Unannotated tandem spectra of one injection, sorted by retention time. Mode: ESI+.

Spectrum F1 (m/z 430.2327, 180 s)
peak_mz,rel. int.
414.046,18
396.088,26
392.015,22
380.174,14
375.071,24
300.918,26
297.244,20
294.018,24
285.127,15
284.043,15
283.153,34
255.043,12
250.951,4
228.119,63
227.077,9
222.883,19
216.125,46
159.066,26
136.058,15
123.116,100
89.062,16

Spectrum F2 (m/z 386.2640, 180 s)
peak_mz,rel. int.
371.264,24
369.256,100
367.390,26
352.237,16
347.096,22
308.197,6
268.774,26
239.155,31
235.156,30
186.139,56
185.238,9
133.085,32
131.068,24

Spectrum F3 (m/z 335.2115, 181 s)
peak_mz,rel. int.
329.185,66
319.205,39
318.707,80
318.191,39
317.096,54
314.981,35
272.113,62
271.111,32
263.087,81
252.005,24
227.062,57
223.173,38
221.133,42
195.119,45
193.100,35
187.886,19
177.109,91
175.096,60
166.087,21
133.084,68
89.059,100

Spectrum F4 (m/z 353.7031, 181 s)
peak_mz,rel. int.
350.217,71
345.064,28
336.212,51
335.168,85
335.131,87
321.132,45
318.190,78
309.189,25
306.190,90
301.010,59
274.158,56
248.146,91
205.126,52
204.124,50
202.998,79
180.999,55
165.933,100
160.103,55
130.075,63

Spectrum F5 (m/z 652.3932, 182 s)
peak_mz,rel. int.
650.390,5
650.353,5
649.370,6
646.853,5
637.392,12
636.383,12
635.383,100
633.387,5
611.346,3
605.646,4
552.366,4
498.037,4
485.290,6
477.967,4
472.274,4
459.277,3
456.227,4
441.267,4
408.192,4
397.042,4
385.206,3
378.226,5
372.187,4
309.192,3
221.139,3
177.111,38
134.092,4
133.119,5
133.085,28
131.073,4
102.054,3
91.073,4
90.064,9
89.058,14
87.041,4
84.045,4

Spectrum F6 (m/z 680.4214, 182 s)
peak_mz,rel. int.
677.389,100
639.223,23
637.308,41
636.385,24
635.373,55
627.336,6
616.844,24
585.256,25
550.910,19
520.281,32
494.024,24
479.145,25
475.328,36
470.315,16
406.721,33
398.042,39
397.197,19
395.210,25
379.978,13
334.144,20
314.073,10
313.113,30
304.882,33
272.937,41
265.171,37
263.166,31
219.142,35
215.135,10
177.120,9
141.960,36
133.087,48

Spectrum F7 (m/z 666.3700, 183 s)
peak_mz,rel. int.
664.425,15
664.368,15
651.416,18
650.397,12
650.362,13
649.359,19
622.038,63
616.049,15
558.020,15
517.297,10
511.910,18
477.002,14
473.107,17
464.851,13
454.121,13
411.225,18
384.249,15
381.220,12
331.081,13
308.186,11
284.186,15
267.175,11
266.163,11
260.137,15
221.134,12
216.069,10
207.131,20
203.080,15
191.088,18
175.096,25
163.101,13
133.085,93
110.067,14
104.045,12
103.039,100
97.064,13

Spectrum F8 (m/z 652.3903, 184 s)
peak_mz,rel. int.
650.394,42
650.002,5
649.361,84
636.427,15
635.414,29
635.378,36
606.318,33
603.349,33
591.051,21
564.197,23
546.102,20
504.253,22
498.918,24
482.299,6
453.184,10
443.162,23
382.042,34
380.103,23
367.192,22
354.191,29
352.194,21
341.024,22
336.082,16
332.770,16
324.077,38
299.056,17
265.151,33
216.136,30
213.166,29
212.097,25
179.119,20
177.105,21
135.092,41
133.086,100
130.048,21
103.041,68

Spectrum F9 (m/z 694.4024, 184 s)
peak_mz,rel. int.
692.681,58
692.392,66
690.955,60
690.334,58
680.414,35
679.418,59
676.385,43
660.529,100
651.362,38
648.287,44
598.374,54
568.273,36
556.326,37
526.248,62
506.700,39
470.147,38
450.756,86
432.052,27
423.151,75
405.237,78
386.139,44
384.028,37
353.249,82
348.870,42
335.188,46
331.295,30
323.931,57
312.777,29
311.162,47
292.910,46
288.222,31
279.115,69
258.106,69
241.136,43
220.120,53
84.081,82

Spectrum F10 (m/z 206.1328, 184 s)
peak_mz,rel. int.
188.129,60
170.115,62
164.993,37
102.055,100
76.075,81

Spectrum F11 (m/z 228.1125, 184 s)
peak_mz,rel. int.
210.109,96
151.034,100

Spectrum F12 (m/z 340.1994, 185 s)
peak_mz,rel. int.
327.216,4
313.154,5
309.197,5
295.146,3
294.091,5
274.878,4
267.174,5
265.161,5
248.928,5
243.155,5
229.125,5
226.811,6
222.148,5
221.134,11
218.143,8
199.121,19
198.104,10
195.120,8
178.119,12
177.112,24
169.199,8
147.115,9
146.090,18
133.086,100
130.081,6
124.078,11
111.072,7
110.062,10
89.082,3
89.058,28
87.048,3

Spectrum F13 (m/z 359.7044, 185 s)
peak_mz,rel. int.
353.224,23
351.692,30
351.202,82
347.131,23
340.212,16
337.157,23
331.171,16
325.147,22
287.149,32
277.087,22
276.153,54
265.087,31
254.143,32
246.968,25
240.112,25
232.125,74
227.172,20
221.138,22
217.101,23
210.116,80
199.178,19
178.116,45
177.111,65
166.089,37
155.096,27
135.092,22
134.087,20
133.085,75
89.058,100

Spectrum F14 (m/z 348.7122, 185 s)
peak_mz,rel. int.
347.189,19
341.218,39
340.708,34
340.215,30
327.202,18
312.856,15
303.114,18
271.087,4
266.969,17
265.165,31
260.061,14
239.153,14
228.123,11
226.811,17
226.057,10
224.144,17
222.141,13
221.142,31
217.104,10
177.105,30
175.099,8
166.081,16
151.097,13
134.089,28
133.127,16
133.114,19
133.084,100
103.036,13
94.072,4
89.060,100
80.053,24

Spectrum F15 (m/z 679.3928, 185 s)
peak_mz,rel. int.
663.388,19
635.355,23
633.025,22
611.079,20
606.830,22
593.210,38
583.828,17
573.230,17
559.310,19
527.957,17
518.687,20
464.262,31
441.322,24
407.982,17
403.135,26
379.239,24
378.991,20
360.214,19
354.229,23
351.023,17
327.200,42
314.021,25
305.002,23
271.128,21
267.179,37
265.172,24
259.105,16
245.141,17
221.133,29
177.112,24
159.096,26
134.090,28
133.086,100
131.067,17
103.039,35
89.059,32

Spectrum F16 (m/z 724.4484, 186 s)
peak_mz,rel. int.
721.376,60
721.210,28
709.522,35
688.300,30
685.988,56
680.412,23
679.714,30
679.449,45
679.404,68
659.827,46
659.256,56
643.992,36
582.684,77
560.318,34
548.764,34
536.945,24
532.701,47
524.860,40
499.118,54
485.006,46
440.935,23
439.285,23
421.066,56
394.259,35
390.169,26
385.216,25
376.146,26
331.117,61
319.119,54
258.977,22
229.134,32
228.125,26
221.137,43
199.106,47
133.089,100
131.065,71

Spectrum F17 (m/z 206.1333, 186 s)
peak_mz,rel. int.
204.125,23
189.133,26
188.124,100
170.118,47
159.063,21
158.123,35

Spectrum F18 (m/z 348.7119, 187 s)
peak_mz,rel. int.
343.005,43
340.204,36
328.246,10
328.211,26
308.978,25
304.202,11
299.086,16
296.190,36
289.974,24
274.144,24
243.154,29
239.143,20
206.143,34
197.131,20
188.131,32
177.112,57
165.877,22
157.081,20
151.093,25
133.085,100
124.088,22
103.038,17
89.063,33
88.053,20

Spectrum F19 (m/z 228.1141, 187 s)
peak_mz,rel. int.
228.117,100
213.144,12
208.966,11
186.958,11
183.125,11
181.122,20
157.061,12
145.929,13

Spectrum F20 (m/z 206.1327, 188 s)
peak_mz,rel. int.
204.135,14
189.111,100
188.127,53
175.112,19
172.101,14
171.105,72
170.116,60
165.088,12
102.052,22
76.073,21

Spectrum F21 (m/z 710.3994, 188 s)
peak_mz,rel. int.
707.389,21
693.456,22
693.387,88
686.279,27
676.523,89
657.352,18
641.053,34
612.072,52
574.165,60
526.303,36
504.331,28
494.188,48
486.103,54
475.090,47
470.292,60
467.223,62
437.082,36
411.255,73
411.225,17
409.073,24
392.180,41
365.125,41
363.230,37
313.026,50
294.185,36
293.177,39
280.152,60
251.151,26
235.113,33
178.119,59
177.109,78
147.073,21
133.083,100
133.066,55
104.040,55
103.043,62

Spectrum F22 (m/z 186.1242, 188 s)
peak_mz,rel. int.
186.127,58
181.953,28
164.113,21
163.121,24
160.189,10
146.111,33
145.104,100
143.961,19
140.076,5
117.935,16

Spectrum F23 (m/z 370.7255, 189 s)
peak_mz,rel. int.
362.726,17
362.220,52
358.140,6
353.218,9
343.225,14
329.236,15
328.202,24
313.016,11
309.217,5
309.187,12
299.130,8
295.184,11
266.182,27
266.139,6
244.086,22
239.111,16
228.120,13
227.127,9
221.137,36
177.115,75
175.095,19
135.097,5
133.147,14
133.112,18
133.086,100
131.072,26
125.082,5
124.078,26
104.042,15
89.059,99
87.060,17

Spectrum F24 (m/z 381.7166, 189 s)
peak_mz,rel. int.
379.220,17
378.203,14
373.707,26
373.217,55
366.223,29
363.229,49
327.209,24
318.197,23
313.222,21
292.026,21
288.107,22
265.164,19
253.043,21
251.139,18
234.053,17
233.061,24
232.126,34
221.136,67
219.116,26
210.113,66
199.091,18
198.896,15
189.037,19
177.113,61
176.121,30
133.085,100
89.060,72

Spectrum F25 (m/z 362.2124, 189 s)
peak_mz,rel. int.
362.215,18
360.166,6
343.147,8
325.090,10
283.180,8
276.834,9
265.164,10
260.822,8
251.135,9
223.140,6
222.147,16
221.142,22
219.129,8
216.095,8
203.132,11
202.108,5
201.108,14
199.123,2
193.050,28
177.114,40
164.105,14
151.102,10
135.088,10
135.045,12
133.085,100
131.089,8
124.082,20
111.072,9
110.080,9
102.065,16
89.057,40
80.947,11

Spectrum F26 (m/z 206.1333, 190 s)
peak_mz,rel. int.
189.111,55
188.125,100
188.051,30
136.047,42
93.071,39

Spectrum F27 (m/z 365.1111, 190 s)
peak_mz,rel. int.
345.043,58
262.842,24
218.871,52
217.108,86
198.133,90
193.135,86
152.832,20
134.090,100
133.087,48
89.059,76

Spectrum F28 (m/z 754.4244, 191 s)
peak_mz,rel. int.
752.459,27
752.380,73
749.225,34
738.415,46
737.416,69
734.055,36
719.299,31
716.020,30
715.811,27
693.135,70
638.269,41
632.275,33
585.168,41
538.178,100
485.960,30
443.971,28
439.192,31
406.221,39
404.752,61
397.831,69
373.157,34
371.239,45
349.757,58
339.194,47
328.120,27
307.135,49
306.079,54
279.154,61
262.116,38
262.011,31
203.096,48
181.050,50
177.113,38
163.096,49
133.087,77
119.997,65

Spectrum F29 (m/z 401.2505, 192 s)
peak_mz,rel. int.
399.208,13
393.762,26
393.241,23
392.746,36
391.188,12
385.240,11
384.736,19
384.236,100
383.259,16
381.206,13
362.712,12
353.221,14
348.718,18
341.213,11
340.218,11
305.166,13
298.168,21
265.165,23
261.128,26
252.171,13
243.151,15
239.152,12
232.127,12
221.138,20
219.129,10
195.122,16
188.106,37
177.142,15
177.116,21
166.090,13
134.088,17
133.088,68
103.045,11
89.060,31
89.045,13
87.041,16

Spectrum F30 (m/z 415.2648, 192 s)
peak_mz,rel. int.
384.075,18
381.171,55
380.020,50
379.136,42
362.999,39
357.238,30
355.228,36
353.219,21
333.109,25
269.149,31
265.154,9
226.113,45
179.114,33
177.110,64
133.082,54
131.070,100
113.056,70
89.060,62

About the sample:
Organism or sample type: Homo sapiens
Instrument: maXis
Preparation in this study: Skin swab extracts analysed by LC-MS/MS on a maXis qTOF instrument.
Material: skin swab extract
Title: skin swabs
